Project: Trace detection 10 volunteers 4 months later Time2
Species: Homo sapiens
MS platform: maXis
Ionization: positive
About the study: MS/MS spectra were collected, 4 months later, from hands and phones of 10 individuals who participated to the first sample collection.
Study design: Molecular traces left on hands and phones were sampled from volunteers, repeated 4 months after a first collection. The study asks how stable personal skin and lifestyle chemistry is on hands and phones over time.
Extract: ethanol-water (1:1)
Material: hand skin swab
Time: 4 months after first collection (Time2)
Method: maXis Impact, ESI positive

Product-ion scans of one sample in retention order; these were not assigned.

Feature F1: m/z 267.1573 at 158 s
131.0795 25
156.9657 16
162.1063 15
173.0624 14
180.1022 19
188.0758 16
189.0806 14
203.0806 16
208.1001 18
216.0878 17
248.1209 18
249.1116 58
255.0594 15
267.1569 100

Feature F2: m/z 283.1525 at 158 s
95.0526 25
109.0715 20
123.0115 19
183.1410 22
187.0237 18
189.1609 20
191.1066 31
208.0857 19
219.1392 21
223.2079 19
243.0528 18
249.1566 20
265.1507 40
283.1500 100

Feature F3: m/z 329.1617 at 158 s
107.0500 100
125.0618 32
149.0971 58
163.0757 21
173.0582 30
194.1644 23
215.1090 54
239.1023 38
250.0818 39
269.1326 28
307.8563 22
319.9753 23
327.1755 34
329.1573 44

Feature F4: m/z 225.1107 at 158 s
99.0450 36
99.9683 34
113.0248 36
123.1175 38
127.1111 33
153.0335 33
164.0633 31
179.0114 32
184.9877 34
189.0952 36
191.1466 32
204.0546 32
211.1458 34
225.1100 100

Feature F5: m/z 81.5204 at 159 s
79.0175 100

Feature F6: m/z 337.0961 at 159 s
95.0506 23
111.0447 28
142.8392 28
148.0716 26
163.0394 100
163.0682 23
164.0417 36
182.0493 28
191.1260 24
235.0710 24
289.1091 25
297.1299 24
305.1075 44
309.1709 27

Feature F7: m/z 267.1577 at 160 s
120.0890 11
129.0845 9
131.0865 9
159.0794 11
177.0501 10
203.0809 16
204.0791 16
219.1031 14
231.0994 16
237.1098 15
249.1137 83
250.1146 29
255.1201 9
267.1562 100

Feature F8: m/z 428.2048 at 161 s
104.1084 22
125.0286 21
125.0998 24
133.0475 19
169.0619 18
173.0966 19
184.0750 70
203.0638 21
233.1141 19
253.0834 23
274.1147 21
277.1181 27
425.9369 20
428.2070 100

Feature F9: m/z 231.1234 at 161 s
108.0969 33
111.0799 47
123.0514 31
141.0916 29
157.0858 44
157.1106 27
173.1202 27
178.1064 43
187.1301 34
195.1476 28
197.1378 28
202.0554 30
213.1111 40
231.1226 100

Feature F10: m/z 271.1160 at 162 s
85.0972 7
126.0632 7
133.1063 7
160.0906 8
197.0287 8
209.1178 8
211.1062 8
216.0939 7
225.1510 7
249.1156 7
253.9611 7
259.0867 15
269.0865 7
271.1150 100

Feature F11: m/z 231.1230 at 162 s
93.0712 16
127.0730 17
144.0405 18
153.0482 16
167.1059 21
177.0930 19
178.0948 16
195.0280 26
195.0999 23
205.0938 18
213.1104 32
214.0886 28
219.1031 17
231.1226 100

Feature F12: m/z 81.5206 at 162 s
79.0171 100

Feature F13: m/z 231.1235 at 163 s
95.0826 42
111.0811 48
139.0728 46
151.0434 47
151.0728 45
167.1085 67
184.9773 44
187.0592 44
209.0919 45
210.0918 48
217.0399 43
223.1041 100
225.0823 46
231.1205 86

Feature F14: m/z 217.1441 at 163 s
93.0757 23
95.0925 19
107.0874 21
126.9878 22
134.0379 22
155.0641 21
164.0431 19
173.0797 20
184.0716 22
195.0738 20
196.0867 67
204.0803 22
205.0852 22
217.1446 100

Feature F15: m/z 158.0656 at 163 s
83.0837 44
85.1027 24
95.0840 57
107.0895 23
111.0779 100
113.0953 66
135.0536 28
138.1005 25
139.0705 31
141.0561 27
146.0564 23
147.0538 23
155.0662 25
156.0098 23

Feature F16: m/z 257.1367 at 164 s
125.0919 9
137.0569 8
149.0977 11
161.0514 8
175.0580 10
181.0677 10
195.1419 8
197.0757 10
201.0889 9
201.1651 11
239.0944 8
240.1357 10
240.1604 8
257.1386 100

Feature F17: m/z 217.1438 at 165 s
95.0863 51
111.0446 60
119.0855 57
155.0293 57
173.0616 58
175.9993 56
186.0723 56
189.0943 57
195.0816 88
199.0975 100
204.0972 69
206.0781 55
215.0560 53
217.1426 100

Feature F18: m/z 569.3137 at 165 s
181.0510 12
249.1095 5
337.0956 5
337.1570 6
340.1965 4
364.1942 4
371.1548 4
395.1482 6
435.2034 4
480.6663 4
483.1829 4
490.1726 4
566.2903 4
569.3128 100

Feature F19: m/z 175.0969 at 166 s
95.0864 38
111.9651 32
115.9571 37
131.9971 38
133.0556 43
139.0716 37
139.0891 39
139.1149 35
145.0214 33
157.0405 32
157.0870 100
157.9672 33
158.0948 29
163.0630 30

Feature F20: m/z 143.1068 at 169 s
80.0573 42
83.0860 71
84.9606 51
97.1011 71
100.0142 12
107.0833 42
115.0440 44
115.9680 21
117.9590 29
123.0183 27
125.0965 86
126.1015 40
141.0325 50
143.1046 100

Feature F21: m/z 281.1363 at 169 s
114.0939 23
167.0715 35
176.0840 23
180.0303 24
181.0921 31
183.1004 24
187.0594 24
209.1353 23
219.1828 23
241.0399 24
241.0745 31
261.0704 24
266.0298 23
281.1382 100

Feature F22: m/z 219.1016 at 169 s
137.0625 34
140.0486 24
146.0396 25
161.0895 22
171.0395 22
175.0371 27
176.0814 21
188.0897 22
189.0948 50
197.1239 24
198.0611 22
200.0716 22
212.0842 23
219.1022 100

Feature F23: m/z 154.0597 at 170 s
95.0807 8
97.0352 9
107.0874 9
109.0654 9
111.0804 7
121.0462 9
127.0333 29
130.0183 9
132.0636 13
137.0035 7
140.0510 13
141.0502 11
151.0313 10
154.0574 100

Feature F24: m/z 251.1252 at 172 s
97.0685 13
114.9542 11
123.0424 13
135.1022 11
171.0680 12
180.1130 12
180.9794 10
185.0828 13
191.1150 13
192.0516 13
193.0831 20
229.0289 13
239.1301 15
251.1264 100

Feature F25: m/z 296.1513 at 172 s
80.0554 29
102.0647 33
149.0444 30
157.0531 33
161.1020 39
219.0912 38
223.0740 28
225.0900 29
232.0780 34
236.0454 34
238.1077 31
242.1942 31
278.1128 33
296.1518 100

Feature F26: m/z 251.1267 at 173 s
101.0058 20
123.0425 15
133.1017 16
152.0504 20
177.0518 15
180.9848 16
182.1460 17
193.9705 17
217.0780 19
222.0856 22
233.1214 18
241.0829 19
242.1168 19
251.1254 100

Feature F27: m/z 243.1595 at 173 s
89.0564 49
125.0941 93
135.0790 49
139.0188 57
143.1062 100
167.1053 59
173.0101 49
206.1239 49
209.1236 57
209.1590 63
222.0648 85
225.1092 50
238.9868 54
243.1584 77

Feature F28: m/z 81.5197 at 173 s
79.0171 100
79.5187 39

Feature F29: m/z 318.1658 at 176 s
153.0459 20
181.0505 15
190.9389 14
192.0377 12
207.0478 13
208.0485 14
245.0552 14
256.0140 13
274.1112 13
286.1152 12
287.1058 12
301.1000 14
305.0935 12
318.1641 100

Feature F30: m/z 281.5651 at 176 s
85.0641 15
98.9739 19
110.9775 19
155.9899 17
181.0486 100
182.0519 25
192.0708 16
199.9992 15
203.0637 15
208.1059 16
247.0563 16
263.1322 20
270.1288 16
279.0650 17

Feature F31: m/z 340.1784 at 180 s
89.0681 16
124.0867 15
177.1129 27
181.0523 52
193.0845 16
239.1038 15
241.0558 15
267.1557 23
272.1050 15
287.1494 27
297.1849 14
311.1970 16
338.1729 23
340.1768 100

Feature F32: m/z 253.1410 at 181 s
97.1019 7
118.9706 7
160.1158 6
165.0899 7
171.0264 8
180.0757 7
185.0450 7
189.1420 7
191.1371 6
195.1031 7
202.0498 7
207.1026 13
235.1329 10
253.1410 100

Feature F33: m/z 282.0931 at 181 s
102.9675 54
115.0845 36
121.0615 38
137.0585 52
155.1138 39
158.9973 78
178.0437 39
209.1841 39
217.0957 49
230.0089 36
255.0406 39
263.1421 36
271.0949 37
282.0950 100

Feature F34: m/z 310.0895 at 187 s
91.0527 38
121.0408 36
189.0049 37
193.0429 60
235.0922 46
237.0881 46
238.0983 49
239.2113 37
265.0662 38
272.0752 40
281.1444 40
293.0784 37
308.1579 47
310.0919 100

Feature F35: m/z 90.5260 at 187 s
76.5126 64
79.0198 69
79.5178 100
79.5522 39
79.7085 47
81.5906 71
88.0226 51
88.2693 37
88.4283 36
90.5244 54

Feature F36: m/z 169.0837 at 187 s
74.9349 27
95.0864 35
104.8827 17
109.1048 28
123.0777 27
125.0620 27
126.0631 34
129.0594 39
129.9767 25
143.0389 17
150.0714 22
151.0713 21
159.0647 37
169.0821 100

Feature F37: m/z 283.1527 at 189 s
99.0467 29
105.0765 17
109.1007 19
114.0959 19
149.0589 21
161.0919 18
167.1059 17
177.0518 18
212.0927 22
212.1623 20
215.0652 18
242.0766 19
281.1380 18
283.1569 100

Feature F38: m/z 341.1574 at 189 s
113.0575 16
135.0744 16
163.0721 16
181.0461 17
183.0900 19
205.0453 18
225.1450 16
251.0925 18
255.0151 16
258.0689 16
316.1032 17
339.1073 18
339.1852 25
341.1544 100

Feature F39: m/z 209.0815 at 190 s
76.0364 7
83.0860 9
99.0393 7
121.0681 12
131.0511 9
149.0584 7
153.0571 15
163.1115 8
171.0329 11
176.0488 12
177.0547 19
191.0700 13
203.1262 9
209.0837 100

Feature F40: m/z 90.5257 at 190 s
79.0190 67
82.0714 12
87.0006 31
88.0234 100

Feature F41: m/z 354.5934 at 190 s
99.0453 45
138.1029 41
161.0086 41
164.9978 39
171.1071 39
177.0611 41
185.0017 41
238.0741 46
253.0422 42
259.0804 43
265.1894 53
319.1995 45
325.0760 100
334.1851 40

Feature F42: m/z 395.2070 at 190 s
198.1030 24
205.0568 26
207.0967 19
211.0988 41
217.0898 21
226.0898 21
227.0584 21
238.0679 23
245.0702 27
254.1451 21
291.1534 19
341.1336 20
393.1827 33
395.2054 100

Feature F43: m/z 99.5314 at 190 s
79.0171 95
79.0313 28
97.0333 100

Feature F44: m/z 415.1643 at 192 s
87.0414 27
89.0594 30
133.0867 25
209.0522 32
210.0514 19
225.1434 27
227.0594 100
233.0790 29
245.0693 56
263.0809 24
301.0849 21
413.2214 20
413.2670 64
415.1685 89

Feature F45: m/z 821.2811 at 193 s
256.0684 18
286.0280 16
303.0948 20
341.1447 17
427.9067 16
463.1662 17
495.1561 15
581.1226 17
633.1806 100
634.1923 46
635.1760 33
636.1943 17
662.1404 16
791.5767 22

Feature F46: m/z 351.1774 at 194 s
149.1417 13
167.0314 15
179.0277 10
179.0730 15
291.0976 10
307.2216 11
309.0697 13
315.2034 14
328.0793 10
335.1756 10
335.2256 24
349.1688 18
349.1949 14
351.1810 100

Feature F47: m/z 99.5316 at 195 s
81.9884 6
88.0240 100
90.0169 20
90.8857 50
91.0243 61
98.0081 74

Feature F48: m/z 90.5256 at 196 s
79.0165 68
79.1799 13
79.2632 12
79.5203 44
80.7622 7
81.5223 36
81.6140 7
82.2066 16
88.0249 100
90.5218 9

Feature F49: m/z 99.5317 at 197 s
81.0683 57
87.0024 93
88.0059 85
88.0189 100
97.0304 97

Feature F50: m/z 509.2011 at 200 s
181.0497 100
182.0523 24
199.0623 15
219.1030 12
220.0686 14
233.0782 23
298.1763 12
299.1502 15
316.1422 13
325.0913 32
343.1062 25
360.1720 13
393.6753 12
509.2011 12

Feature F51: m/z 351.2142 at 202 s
158.0400 9
181.0548 17
213.0795 13
219.0767 9
235.0877 9
238.0804 10
243.0997 10
273.1370 9
284.2267 10
293.1742 13
311.1269 10
316.0787 9
349.2017 10
351.2150 100

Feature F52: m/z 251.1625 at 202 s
98.9740 14
113.1308 20
129.0913 18
147.0057 14
163.1166 14
168.0670 14
171.1071 16
188.0296 14
191.0739 13
211.0681 14
229.0772 15
233.0403 14
243.0842 15
251.1647 100

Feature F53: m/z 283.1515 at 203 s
81.0379 10
97.0274 7
151.1438 8
159.1252 7
181.0518 7
205.0682 8
219.0737 8
223.1356 7
227.1804 9
228.1143 8
233.0463 8
262.0972 9
265.1423 9
283.1529 100

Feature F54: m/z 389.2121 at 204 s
107.0463 52
143.0986 52
167.0719 100
215.0858 48
235.0620 47
236.1220 51
240.0743 48
262.1455 53
270.1258 48
273.0712 48
330.1228 47
331.1867 51
350.1740 53
385.2235 48

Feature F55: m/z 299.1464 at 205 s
81.0683 22
100.0520 19
107.0503 20
116.0751 21
163.0784 19
203.0495 19
209.0746 38
234.0864 20
243.1026 19
257.2464 30
259.0578 20
275.2657 39
279.1350 21
299.1483 100

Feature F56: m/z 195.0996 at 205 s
89.0546 33
93.0712 29
95.0904 32
136.0778 29
140.0580 25
149.1027 19
155.0592 28
157.0755 27
162.0456 29
164.0609 26
169.0772 25
171.0315 25
173.0154 27
195.0998 100

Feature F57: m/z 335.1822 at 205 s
81.0737 12
93.0750 15
137.0604 13
138.0701 13
167.0696 27
168.0759 12
181.0554 14
221.0753 13
222.0974 12
256.1096 12
293.1364 13
301.0951 17
333.1715 14
335.1807 100

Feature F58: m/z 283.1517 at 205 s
97.0646 57
125.0886 35
133.0879 33
151.1143 34
161.0489 67
185.0774 36
224.0951 37
225.1540 36
233.0887 34
244.2397 36
261.1409 47
265.1328 58
273.1171 34
283.1533 100

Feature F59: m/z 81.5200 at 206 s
75.6464 27
79.0155 100

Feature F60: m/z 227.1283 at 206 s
127.0750 68
145.9323 41
176.0761 38
181.1201 48
183.1144 42
184.9909 58
186.9569 61
190.1067 39
191.1072 100
194.0843 59
209.0777 38
209.1198 90
209.1508 62
216.1145 39
